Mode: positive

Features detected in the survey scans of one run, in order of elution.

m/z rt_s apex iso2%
553.285 157 3.8e3 -
383.896 158 8.5e3 -
236.999 158 5.9e3 -
575.342 158 3.7e3 -
320.123 158 4.2e3 -
500.598 158 3.8e3 -
363.209 158 1.9e4 -
725.399 158 1.5e4 -
736.396 158 4.7e3 -
758.370 158 4.3e3 -
477.251 158 3.9e3 -
483.935 159 1.9e4 -
390.805 159 1.5e4 -
390.605 159 1.3e4 -
488.002 159 8.2e3 -
190.089 159 7.4e3 -
273.951 159 7.0e3 -
391.203 159 4.0e3 -
391.005 159 8.7e3 -
488.251 159 8.4e3 -
487.996 159 7.9e3 -
325.840 159 7.5e3 -
507.596 159 7.3e3 -
325.671 159 6.8e3 -
409.181 160 1.1e4 -
372.230 160 7.1e3 -
493.787 160 3.9e3 -
362.241 160 5.9e3 -
519.764 160 5.2e3 -
667.094 160 1.4e4 -
666.845 160 1.2e4 -
272.183 161 1.3e4 -
474.255 161 8.7e3 -
814.922 161 7.3e3 -
177.955 161 6.3e3 -
377.143 161 6.0e3 -
440.902 161 3.7e3 -
417.451 161 1.7e4 -
272.186 161 1.5e4 -
556.267 161 1.0e4 -
814.912 161 9.2e3 -
336.194 161 4.8e3 -
537.946 161 4.5e3 -
255.010 161 3.8e3 -
450.499 161 3.7e3 -
617.360 161 1.6e4 10
417.704 161 1.3e4 -
239.966 161 8.4e3 -
273.955 161 7.1e3 -
328.159 161 5.2e3 -
450.248 161 3.7e3 -
147.092 162 1.6e4 -
215.125 162 1.2e4 -
541.289 162 5.8e3 -
429.167 162 3.7e3 -
541.281 162 7.2e3 -
407.186 162 6.1e3 -
330.206 162 5.5e3 -
581.300 162 3.9e3 -
525.272 163 1.9e4 -
573.308 163 6.3e3 -
610.790 163 5.0e3 -
486.585 163 4.3e3 -
583.695 163 4.1e3 -
403.200 164 1.4e4 -
403.446 164 1.1e4 -
537.260 164 9.7e3 -
786.405 164 8.7e3 -
672.348 164 7.8e3 -
518.604 164 3.7e3 -
582.477 164 7.4e3 -
582.681 164 5.7e3 -
491.935 164 5.1e3 -
582.881 164 4.0e3 -
501.292 164 4.1e3 -
413.885 164 3.9e3 -
400.583 165 1.1e4 -
538.785 165 4.8e3 -
538.533 165 4.0e3 -
415.253 165 3.0e4 -
300.197 165 1.4e4 -
384.874 165 1.3e4 -
453.208 165 9.1e3 -
273.951 165 6.7e3 -
548.296 165 6.6e3 -
358.211 165 3.7e3 -
599.389 166 2.9e4 -
263.138 166 1.4e4 -
360.238 166 1.1e4 -
365.866 166 8.4e3 -
627.327 166 6.7e3 -
576.804 166 6.3e3 -
236.999 166 5.9e3 -
431.202 166 5.0e3 -
343.536 166 4.5e3 -
418.553 166 1.5e4 -
343.128 166 1.1e4 -
425.713 166 5.0e3 -
456.233 166 4.9e3 -
315.698 166 4.6e3 -
456.486 166 4.3e3 -
397.229 167 2.8e4 -
257.979 167 5.4e3 -
416.197 167 4.9e3 -
386.724 167 4.4e3 -
106.087 167 1.0e4 -
272.933 167 9.3e3 -
672.828 167 6.6e3 -
218.974 167 5.4e3 -
366.712 167 3.9e3 -
177.952 167 7.2e3 -
328.223 167 4.2e3 -
451.212 168 6.1e3 -
446.252 168 5.0e3 -
330.041 168 1.2e4 13
292.090 168 9.6e3 -
316.060 168 5.9e3 -
123.040 168 1.6e4 -
443.268 168 6.2e3 -
126.989 168 5.7e3 -
176.069 168 3.7e3 -
371.158 169 1.5e4 -
703.359 169 1.3e4 -
578.307 169 9.1e3 -
118.122 169 8.0e3 -
434.234 169 5.8e3 -
433.986 169 5.6e3 -
236.995 169 6.0e3 -
578.979 169 4.3e3 -
424.158 170 4.6e3 -
497.235 170 7.3e3 -
510.619 170 4.5e3 -
459.276 170 1.5e4 -
299.494 171 6.0e3 -
472.266 171 3.9e3 -
431.996 171 1.6e4 -
597.991 171 8.5e3 -
308.485 171 6.5e3 -
151.035 172 6.7e3 -
436.259 172 3.9e3 -
402.939 172 6.8e3 -
495.237 172 5.2e3 -
360.189 173 1.6e4 -
393.956 173 9.8e3 -
539.776 173 9.4e3 -
402.690 173 8.3e3 -
474.905 173 6.1e3 -
536.580 173 5.7e3 -
785.392 173 5.6e3 -
531.794 173 5.3e3 -
516.309 173 4.2e3 -
886.517 173 3.9e3 -
562.625 173 5.0e3 -
255.010 173 3.7e3 -
257.975 174 6.0e3 -
475.324 174 5.9e3 -
462.743 174 7.7e3 -
273.955 174 6.5e3 -
147.036 174 5.3e3 -
503.302 175 8.6e3 -
236.999 175 6.7e3 -
541.259 175 5.2e3 -
224.072 175 4.1e3 -
595.071 175 9.0e3 -
595.565 175 4.5e3 -
572.814 175 6.6e3 -
595.316 175 6.1e3 -
394.857 175 4.8e3 -
532.617 176 1.0e4 -
304.212 176 5.9e3 -
177.953 176 7.1e3 -
483.765 176 5.9e3 -
394.863 176 4.2e3 -
532.625 176 1.4e4 -
515.953 176 1.4e4 -
546.644 176 5.7e3 -
541.794 176 4.9e3 -
410.488 176 4.5e3 -
410.241 176 4.5e3 -
400.238 177 2.8e4 -
514.806 177 1.3e4 -
599.855 177 1.2e4 -
610.844 177 1.1e4 -
441.269 177 8.2e3 -
611.354 177 7.6e3 -
582.254 177 7.3e3 -
621.833 177 5.1e3 -
539.264 177 4.3e3 -
412.890 177 4.0e3 -
514.801 177 1.1e4 -
448.210 177 8.2e3 -
388.840 177 5.4e3 -
585.652 178 5.6e3 -
255.010 178 3.7e3 -
439.244 178 1.7e4 -
438.996 178 1.5e4 -
584.989 178 1.1e4 -
439.495 178 7.3e3 -
273.955 178 6.8e3 -
255.945 178 1.4e4 -
547.328 178 5.8e3 -
185.115 178 5.6e3 -
276.126 179 7.2e3 -
956.597 179 6.4e3 -
464.554 179 6.2e3 -
956.879 179 6.6e3 -
837.151 179 4.0e3 -
459.481 179 1.1e4 -
459.231 179 1.1e4 -
612.311 179 7.0e3 -
957.027 179 5.6e3 -
611.968 179 4.8e3 -
956.451 179 4.2e3 -
126.991 180 6.4e3 -
183.186 180 5.5e3 -
558.789 180 3.8e3 -
837.406 180 3.7e3 -
436.751 180 9.1e3 -
473.407 180 4.6e3 -
494.785 180 3.8e3 -
312.052 181 6.3e3 -
316.053 181 2.5e4 -
198.939 181 2.1e4 -
231.907 181 1.2e4 -
120.079 181 1.1e4 -
280.092 181 9.0e3 -
273.952 181 8.6e3 -
77.037 181 7.1e3 -
100.109 181 6.2e3 -
229.144 181 4.0e3 -
216.949 181 3.8e3 -
272.933 181 9.4e3 -
239.966 181 9.0e3 -
218.151 181 7.5e3 -
257.975 181 5.7e3 -
255.945 182 1.6e4 -
179.063 182 4.5e3 -
613.340 182 2.0e4 -
390.548 182 5.5e3 -
282.907 182 3.7e3 -
547.265 182 3.7e3 -
274.137 183 1.9e4 -
400.196 183 6.0e3 -
591.353 183 3.6e3 -
930.153 183 2.8e4 -
255.942 183 1.4e4 -
814.257 183 9.3e3 -
376.739 183 6.6e3 -
930.437 183 3.0e4 -
930.580 183 2.4e4 -
930.009 183 2.1e4 -
930.723 183 1.6e4 -
929.869 183 1.1e4 -
537.913 183 1.1e4 -
814.130 183 1.1e4 -
814.013 183 1.0e4 -
813.885 183 8.8e3 -
813.755 183 4.8e3 -
577.642 183 4.1e3 -
472.613 184 6.0e3 -
237.002 184 5.9e3 -
935.573 184 4.0e3 -
814.632 184 3.7e3 -
327.144 184 2.4e4 -
610.060 184 4.7e3 -
319.157 184 3.6e3 -
505.765 185 5.1e3 -
481.239 185 4.9e3 -
576.257 185 8.6e3 -
558.276 185 4.4e3 -
491.257 185 5.8e3 -
557.331 185 5.1e3 -
326.064 185 4.5e3 -
652.409 185 2.5e4 -
657.364 185 1.3e4 -
126.990 185 5.6e3 -
273.951 186 6.0e3 -
423.572 186 4.8e3 -
520.790 186 3.9e3 -
243.206 187 2.1e4 -
256.954 187 3.7e3 -
326.829 187 8.5e3 -
489.733 187 6.3e3 -
273.955 187 5.8e3 -
672.298 187 4.8e3 -
680.355 187 4.2e3 -
498.267 188 7.8e3 -
663.687 188 3.9e3 -
498.017 188 9.0e3 -
559.032 188 3.8e3 -
549.294 188 7.5e3 -
732.052 188 5.4e3 -
494.614 188 3.8e3 -
273.169 189 1.6e4 -
696.437 189 1.6e4 -
272.936 189 9.6e3 -
701.389 189 7.8e3 -
549.549 189 6.9e3 -
340.209 189 4.0e3 -
618.356 189 1.5e4 -
713.687 189 8.1e3 -
464.774 189 7.0e3 -
601.333 189 6.6e3 -
566.994 189 4.2e3 -
567.338 189 3.9e3 -
229.142 189 1.9e4 -
260.185 189 1.1e4 -
582.646 189 1.1e4 -
217.107 189 9.4e3 -
173.080 189 4.8e3 -
229.139 190 1.7e4 -
460.257 190 4.7e3 -
648.676 190 1.0e4 -
204.105 190 9.6e3 -
416.731 190 4.9e3 -
841.404 190 4.4e3 -
615.013 190 4.3e3 -
615.339 190 4.2e3 -
241.105 191 2.7e4 -
255.013 191 3.8e3 -
236.999 191 5.8e3 -
430.723 191 4.0e3 -
740.462 191 1.2e4 -
370.735 191 5.7e3 -
745.417 191 5.4e3 -
257.979 191 5.4e3 -
574.309 192 1.9e4 -
574.565 192 1.2e4 -
765.075 192 8.5e3 -
574.816 192 6.1e3 -
584.049 192 4.6e3 -
239.969 192 8.7e3 -
126.994 192 5.8e3 -
188.068 192 4.6e3 -
583.797 192 4.5e3 -
154.005 192 4.1e3 -
503.535 193 5.1e3 -
503.787 193 5.1e3 -
629.079 193 4.0e3 -
703.871 193 6.9e3 -
523.310 193 6.8e3 -
271.114 193 5.3e3 -
629.328 193 4.9e3 -
619.348 193 3.8e3 -
704.120 193 6.9e3 -
126.990 194 5.6e3 -
633.745 194 6.6e3 -
395.222 194 3.8e3 -
633.336 194 1.1e4 -
791.419 194 1.1e4 -
272.936 194 9.6e3 -
633.540 194 9.5e3 -
392.749 194 7.7e3 -
633.142 194 7.0e3 -
791.165 194 6.6e3 -
403.741 194 4.4e3 -
791.669 195 1.1e4 -
633.342 195 9.5e3 -
791.174 195 6.3e3 -
257.975 195 5.8e3 -
672.643 195 3.8e3 -
506.168 195 3.8e3 -
272.933 195 9.4e3 -
545.554 195 7.2e3 -
545.305 195 6.0e3 -
710.984 195 5.8e3 -
726.735 195 4.6e3 -
174.128 195 3.7e3 -
427.885 196 7.0e3 -
428.225 196 5.5e3 -
566.324 196 4.2e3 -
259.203 196 2.7e4 -
622.347 196 1.4e4 -
699.363 196 3.8e3 -
686.364 196 1.6e4 -
203.063 196 1.3e4 -
239.966 196 9.2e3 -
218.974 196 5.0e3 -
524.764 196 4.0e3 -
686.374 196 1.4e4 -
423.275 196 7.4e3 -
414.762 196 6.5e3 -
828.513 196 6.3e3 -
255.945 197 1.6e4 -
425.754 197 4.7e3 -
282.907 197 4.5e3 -
236.999 197 6.7e3 -
149.044 197 4.0e3 -
299.111 198 1.8e4 -
732.138 198 1.1e4 -
680.364 198 4.5e3 -
315.075 198 4.5e3 -
732.388 198 1.4e4 -
612.328 198 4.7e3 -
112.978 199 1.8e4 -
445.288 199 9.4e3 -
459.242 199 9.3e3 -
458.990 199 8.9e3 -
611.652 199 7.5e3 -
436.775 199 5.5e3 -
